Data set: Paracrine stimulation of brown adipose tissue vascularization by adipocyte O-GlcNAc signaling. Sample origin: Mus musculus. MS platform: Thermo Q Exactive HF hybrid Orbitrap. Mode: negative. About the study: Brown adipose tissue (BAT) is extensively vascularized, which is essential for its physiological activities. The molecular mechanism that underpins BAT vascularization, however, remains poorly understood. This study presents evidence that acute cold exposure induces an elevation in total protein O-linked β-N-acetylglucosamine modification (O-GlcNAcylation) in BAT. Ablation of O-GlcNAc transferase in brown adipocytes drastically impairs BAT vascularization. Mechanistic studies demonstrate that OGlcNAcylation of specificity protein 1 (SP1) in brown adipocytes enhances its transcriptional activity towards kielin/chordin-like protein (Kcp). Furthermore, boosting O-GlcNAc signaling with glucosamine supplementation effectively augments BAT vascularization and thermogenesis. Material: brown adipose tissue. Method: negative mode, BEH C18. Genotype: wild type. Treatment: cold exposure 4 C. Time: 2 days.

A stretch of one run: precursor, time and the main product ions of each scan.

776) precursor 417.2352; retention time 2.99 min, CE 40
ProductMz|height
274.9041|194
208.1141|1000
141.1738|207
110.1314|194
65.0815|221
59.9174|175
52.9661|201

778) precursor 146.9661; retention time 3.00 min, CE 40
ProductMz|height
61.9883|1000

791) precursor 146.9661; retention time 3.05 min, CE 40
ProductMz|height
61.9883|1000

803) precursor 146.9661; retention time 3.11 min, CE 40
ProductMz|height
61.9883|1000

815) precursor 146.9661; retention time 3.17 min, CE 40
ProductMz|height
61.9883|1000

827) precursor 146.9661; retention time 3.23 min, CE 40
ProductMz|height
118.9665|40
61.9883|1000

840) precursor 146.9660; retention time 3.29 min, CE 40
ProductMz|height
61.9883|1000

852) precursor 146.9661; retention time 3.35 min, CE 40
ProductMz|height
61.9883|1000

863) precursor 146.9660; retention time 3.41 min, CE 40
ProductMz|height
61.9882|1000

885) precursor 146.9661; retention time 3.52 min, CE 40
ProductMz|height
61.9883|1000

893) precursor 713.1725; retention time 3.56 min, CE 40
ProductMz|height
713.1725|590
615.1939|95
339.0787|40
208.0383|88
158.9255|303
96.9696|94
78.9590|1000

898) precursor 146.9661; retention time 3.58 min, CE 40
ProductMz|height
118.9665|85
105.0634|83
61.9883|1000
52.0405|78

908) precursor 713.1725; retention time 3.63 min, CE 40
ProductMz|height
713.1724|704
615.1961|134
208.0377|53
158.9255|300
96.9696|105
78.9590|1000

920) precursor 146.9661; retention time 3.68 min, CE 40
ProductMz|height
61.9883|1000

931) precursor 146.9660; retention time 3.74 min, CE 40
ProductMz|height
61.9883|1000

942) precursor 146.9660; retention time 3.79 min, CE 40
ProductMz|height
61.9883|1000

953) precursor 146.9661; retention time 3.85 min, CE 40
ProductMz|height
61.9883|1000

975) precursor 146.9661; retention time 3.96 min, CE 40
ProductMz|height
61.9882|1000

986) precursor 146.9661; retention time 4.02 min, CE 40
ProductMz|height
61.9883|1000

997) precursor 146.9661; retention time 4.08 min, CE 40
ProductMz|height
61.9883|1000

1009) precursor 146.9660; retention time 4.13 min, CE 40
ProductMz|height
61.9883|1000

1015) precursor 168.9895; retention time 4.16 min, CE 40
ProductMz|height
168.9895|1000
124.0348|76
104.9092|71
87.1212|78
55.0328|68

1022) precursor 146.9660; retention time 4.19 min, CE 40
ProductMz|height
61.9883|1000

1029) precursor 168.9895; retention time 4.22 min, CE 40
ProductMz|height
168.9895|1000
161.5159|69
136.6735|54
134.1975|61
107.6025|58
95.9214|55
85.5313|70
76.4271|56
69.6537|55
65.2233|56

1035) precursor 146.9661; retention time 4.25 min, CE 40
ProductMz|height
61.9883|1000

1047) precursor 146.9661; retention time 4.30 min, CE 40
ProductMz|height
61.9883|1000

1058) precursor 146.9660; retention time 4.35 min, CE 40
ProductMz|height
61.9883|1000

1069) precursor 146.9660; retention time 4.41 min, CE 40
ProductMz|height
61.9883|1000

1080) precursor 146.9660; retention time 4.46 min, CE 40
ProductMz|height
61.9883|1000

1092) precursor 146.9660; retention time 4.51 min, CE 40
ProductMz|height
61.9883|1000
